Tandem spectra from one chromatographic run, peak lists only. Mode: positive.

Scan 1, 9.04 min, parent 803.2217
803.222,100 184.072,4 365.134,2 800.613,2

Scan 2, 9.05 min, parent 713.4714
713.473,100 711.502,3 308.290,3 128.954,3

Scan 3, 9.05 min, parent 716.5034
713.474,100 713.975,58 714.479,27 714.978,11

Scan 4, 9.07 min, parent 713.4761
713.477,100 709.956,4 690.474,3 690.979,3 691.465,3 710.474,3 365.141,2 337.107,2 561.376,2 711.504,2

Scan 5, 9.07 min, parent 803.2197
803.221,100 801.554,3 295.224,2

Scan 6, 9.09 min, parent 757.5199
757.521,100 184.075,10 366.141,1 342.783,1 755.491,1 185.075,1

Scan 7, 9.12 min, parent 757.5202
757.520,100 184.074,6 125.001,1

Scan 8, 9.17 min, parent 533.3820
533.382,100 531.387,21 318.794,17 408.788,15 363.793,12 453.791,12 426.801,8 336.806,8 184.890,6 471.801,6 379.791,6 158.962,6 451.783,5 469.786,5

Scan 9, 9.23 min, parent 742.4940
742.493,100 739.576,10 115.076,9 337.105,8 445.278,7 117.092,7 740.579,6 561.365,6 99.082,5 447.290,5 501.309,5 387.231,5 737.486,4 184.075,4 719.489,4 389.251,4 739.529,4 505.335,3

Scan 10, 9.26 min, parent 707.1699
707.170,100 357.068,2 355.070,2 184.074,2 223.064,2 356.071,1 343.017,1 365.136,1 283.051,1 301.064,1 225.051,1 371.104,1 361.028,1 373.103,1 299.061,1 358.069,1 266.998,1 281.052,1 341.020,1 342.023,1 430.091,1 431.088,1 300.066,1 224.069,1

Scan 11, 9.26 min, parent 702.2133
355.072,100 341.019,43 281.053,33 223.064,30 371.104,26 356.072,26 359.030,23 299.065,22 285.011,21 267.000,17 357.070,17 184.073,16 429.087,15 225.047,11 372.103,11 149.045,11 430.089,10 360.026,10 297.080,10 267.999,9 73.048,9 342.020,9 282.054,9 300.058,8 147.067,7 224.063,6 373.096,5 207.032,5

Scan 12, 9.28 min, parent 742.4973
742.495,100 719.988,6 739.570,4 740.422,3 571.206,3 739.533,3 337.102,2

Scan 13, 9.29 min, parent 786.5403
786.541,100 184.075,10 166.128,5 117.092,4 175.134,3 783.557,3 389.254,3 505.339,3 783.875,3 115.076,2 447.291,2 99.080,2 784.198,2 137.106,2 186.125,2 563.379,2 87.044,2 233.179,2 108.086,2 784.546,2 157.123,2 605.551,1 185.117,1 284.819,1 215.150,1 564.382,1 291.221,1 365.138,1

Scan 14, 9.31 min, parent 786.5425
786.541,100 184.075,6 117.092,4 175.135,2 108.086,2 784.210,2 783.870,1 166.128,1 186.123,1 233.173,1 389.251,1 447.289,1 157.122,1 137.106,1 783.612,1 679.460,1 331.217,1 337.103,1 284.815,1 505.347,1 563.379,1 784.887,1 99.082,1 737.495,1 621.423,1 81.032,1 125.001,1 115.077,1

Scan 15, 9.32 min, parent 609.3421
609.341,100 607.323,41 607.405,4 423.361,4 355.073,4 607.483,4 365.129,3 424.360,3

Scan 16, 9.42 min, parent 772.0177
772.021,100 175.133,13 115.076,13 447.293,12 389.253,11 621.420,10 563.385,9 445.276,9 737.507,9 387.234,8 505.335,8 506.340,7 185.117,6 184.074,6 117.093,6 233.178,6 679.464,6 331.212,5 735.491,5 620.407,5 749.025,4 680.472,4 561.376,4 619.410,4 186.127,4 390.260,4 678.450,4 81.033,4

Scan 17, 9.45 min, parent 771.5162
771.516,100 621.417,5 175.136,5 737.507,4 505.355,3 184.074,3 389.256,3 447.298,3 748.501,3 679.467,3 445.281,3 387.244,2 503.313,2 173.115,2

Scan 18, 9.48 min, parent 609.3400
609.341,100 607.327,32

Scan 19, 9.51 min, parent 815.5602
815.562,100 812.556,2 812.228,1 186.126,1 284.813,1 438.290,1 813.220,1 812.918,1

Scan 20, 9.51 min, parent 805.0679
803.222,100 803.557,75 802.887,71 447.292,7 117.093,7 621.421,6 175.134,6 563.373,6 505.335,5 679.465,4 737.502,4

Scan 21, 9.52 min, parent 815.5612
815.561,100 337.107,1 813.222,1 525.351,1 184.073,1 795.541,1 190.904,1 812.554,1 157.123,1 679.466,1

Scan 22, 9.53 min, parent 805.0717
803.220,100 802.886,82 803.557,65 117.091,14 389.252,11 447.290,11 505.335,9 563.378,7 621.421,7 679.467,6 175.133,5 737.499,5 331.211,5

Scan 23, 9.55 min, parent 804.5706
802.887,100 447.294,23 505.336,19 621.420,17 117.091,17 389.254,16 679.462,14 175.134,13 563.377,13 795.545,9 331.206,8 737.500,8 313.198,8 115.074,7 233.176,6 186.125,6 157.121,6 503.321,5 677.449,5 157.103,5 564.380,5 738.505,5 680.477,5 448.295,5

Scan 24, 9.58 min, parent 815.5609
815.561,100 117.091,1

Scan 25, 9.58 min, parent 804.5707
802.885,100 447.294,26 563.376,25 389.252,23 175.134,20 621.420,19 117.090,19 679.460,17 505.335,17 737.502,15 795.548,12 233.174,10 801.041,10 506.340,10 186.124,10 115.076,10 445.278,9 99.081,8 313.198,8 680.464,8 564.381,8 331.209,8 738.510,8 622.419,7 561.362,7 390.255,7 801.544,7 157.103,7

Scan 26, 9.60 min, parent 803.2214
803.222,100 389.251,20 447.295,20 505.339,18 800.539,18 621.422,17 563.379,17 801.042,13 679.465,12 117.092,11 737.503,11 175.135,10 186.125,9 795.542,9 801.547,7 313.198,7 738.501,7 115.076,7 331.208,7 233.175,6 561.363,6 506.338,6 99.081,5 157.121,5 157.104,5 564.379,5 677.447,5 680.472,5

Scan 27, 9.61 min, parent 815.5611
815.562,100 337.104,1 812.884,1 795.540,1 813.560,1 814.045,1 505.343,1 812.569,1 389.255,1

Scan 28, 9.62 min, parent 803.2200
803.220,100 800.538,41 801.038,33 447.294,19 389.251,17 679.460,16 801.540,16 505.337,15 621.417,13 117.091,12 563.381,11 175.134,10 331.210,9 737.503,9 115.076,8 157.103,8 186.124,7 313.199,7 795.547,7 445.279,6 99.082,6 233.176,5 81.031,5 564.383,5 157.122,5 796.547,5 738.503,5 387.239,4

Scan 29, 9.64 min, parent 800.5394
800.539,100 679.460,14 447.293,14 563.383,12 621.425,11 389.259,10 117.090,9 795.550,8 233.177,7 115.075,7 737.511,7 503.315,7 797.627,6 186.125,6 445.275,6 387.234,6 561.366,6 622.423,5 99.080,5 157.124,5 797.565,5 505.336,5 735.488,5 331.211,5 311.182,5 680.465,4 175.132,4 337.099,4

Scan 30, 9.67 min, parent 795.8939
438.285,100 496.331,78 554.373,69 186.125,58 409.269,56 583.392,54 467.307,54 554.874,53 447.294,49 380.247,49 389.249,43 351.224,42 380.751,41 525.859,41 117.092,39 438.787,37 115.074,35 583.885,35 190.900,34 409.773,32 525.351,30 175.134,30 670.459,29 612.417,28 467.814,28 641.436,27 584.398,25 371.239,23

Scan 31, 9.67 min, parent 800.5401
800.539,100 621.412,10 737.493,7 389.251,6 505.329,6 447.297,5 108.085,5 337.104,5 117.090,5 409.268,5 496.832,5 506.351,5 795.552,4 438.792,4 777.536,4 554.361,4 360.043,4

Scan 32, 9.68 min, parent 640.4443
640.445,100 251.257,16 264.271,12 238.251,8 250.253,7 282.286,6 638.614,5

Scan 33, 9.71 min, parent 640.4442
640.447,100 250.254,18 251.255,18 264.271,12 236.240,10 265.272,8 337.108,7 619.622,7 268.269,5

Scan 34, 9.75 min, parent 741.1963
281.053,100 299.062,80 341.019,65 147.066,47 149.045,39 415.038,38 359.029,36 221.084,31 282.053,29 239.094,26 355.070,24 429.091,22 225.046,21 300.063,21 283.049,18 207.034,17 344.974,16 360.029,15 416.034,15 73.048,14 326.966,14 417.040,13 301.060,13 342.015,12 285.011,12 266.999,10 503.104,8 356.073,8

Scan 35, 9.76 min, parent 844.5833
844.581,100 783.193,1 679.465,1 784.198,1 337.113,1

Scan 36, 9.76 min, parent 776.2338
355.072,100 341.018,29 223.064,28 359.029,26 299.063,26 356.073,26 266.999,24 281.052,22 371.103,20 429.086,20 285.011,15 357.072,15 297.084,12 225.042,10 73.047,10 445.121,9 224.065,9 207.033,8 149.043,8 147.067,8 430.089,7 373.097,7 360.030,7 446.127,7 117.091,6 282.052,5 300.065,5 372.100,5

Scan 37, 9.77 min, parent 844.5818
844.581,100 337.103,1 190.904,1 621.425,1 842.556,1 117.090,1 843.051,1

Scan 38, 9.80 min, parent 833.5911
389.252,100 447.296,99 563.380,97 117.091,89 737.504,86 505.336,83 621.420,81 679.458,65 175.134,63 795.543,52 830.055,42 622.429,41 186.124,38 115.074,38 157.103,35 830.554,34 680.465,32 619.408,31 313.200,28 506.338,27 331.209,26 99.082,24 503.325,23 564.380,23 445.276,23 233.177,23 677.442,21 390.256,21

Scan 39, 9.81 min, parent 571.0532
571.052,100 174.075,6 117.959,6 569.367,3

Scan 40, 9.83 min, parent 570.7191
570.719,100 174.071,5 117.958,4 115.964,4 563.374,3 190.900,3 467.810,3

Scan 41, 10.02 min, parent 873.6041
873.603,100 822.565,1 191.900,1 190.901,1 117.092,1 238.908,1 871.603,1

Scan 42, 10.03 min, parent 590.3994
590.400,100 249.069,2 355.062,2 117.963,2 115.076,2 115.965,2

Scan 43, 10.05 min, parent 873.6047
873.602,100 190.901,1 563.376,1 871.583,1

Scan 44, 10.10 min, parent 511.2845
142.939,100 318.794,28 408.790,16 363.792,10 336.806,9 381.796,8 471.793,7 274.809,6 115.964,6 426.802,6 361.802,6 201.868,6 215.795,6 144.936,5 316.795,5 117.960,5 453.787,5 285.817,5

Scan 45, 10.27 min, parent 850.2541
355.071,100 356.072,37 371.103,32 299.062,26 223.064,24 281.050,22 357.069,18 429.091,17 359.029,17 341.019,16 300.064,15 297.083,14 267.002,13 430.089,13 373.101,11 285.011,10 445.119,9 342.017,9 282.054,9 73.048,7 372.108,6 360.027,6 224.065,6 149.043,6 431.087,5 337.103,5 221.087,5 361.025,4

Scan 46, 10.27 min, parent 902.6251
902.625,100 117.093,2 158.985,1 282.814,1

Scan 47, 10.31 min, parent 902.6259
902.625,100 117.091,1 157.102,1 115.078,1

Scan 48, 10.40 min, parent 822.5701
822.568,100 117.960,4 380.243,2

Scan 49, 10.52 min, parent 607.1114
117.091,100 175.132,93 115.078,69 115.965,67 117.959,51 157.120,50 605.423,46 99.079,39 119.955,33 233.174,31 355.077,27 177.123,24

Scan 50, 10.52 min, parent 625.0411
622.029,100 623.032,18 540.007,11 477.990,4

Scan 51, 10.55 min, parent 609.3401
609.339,100 607.328,29 117.091,13 175.132,11 87.042,7 115.078,6 355.077,6 99.079,5 505.338,4 108.086,4 115.965,4 195.148,4 157.125,4 223.063,4 59.052,3 267.000,3 97.065,3 117.960,3 79.066,3 285.008,3 157.103,3

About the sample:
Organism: Homo sapiens
Mass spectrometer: maXis
Study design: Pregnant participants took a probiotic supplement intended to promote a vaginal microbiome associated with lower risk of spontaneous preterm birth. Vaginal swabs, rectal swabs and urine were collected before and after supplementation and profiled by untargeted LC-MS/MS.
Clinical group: pregnant
Method: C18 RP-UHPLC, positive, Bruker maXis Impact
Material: rectal swab
Treatment: before probiotic supplement
Dataset: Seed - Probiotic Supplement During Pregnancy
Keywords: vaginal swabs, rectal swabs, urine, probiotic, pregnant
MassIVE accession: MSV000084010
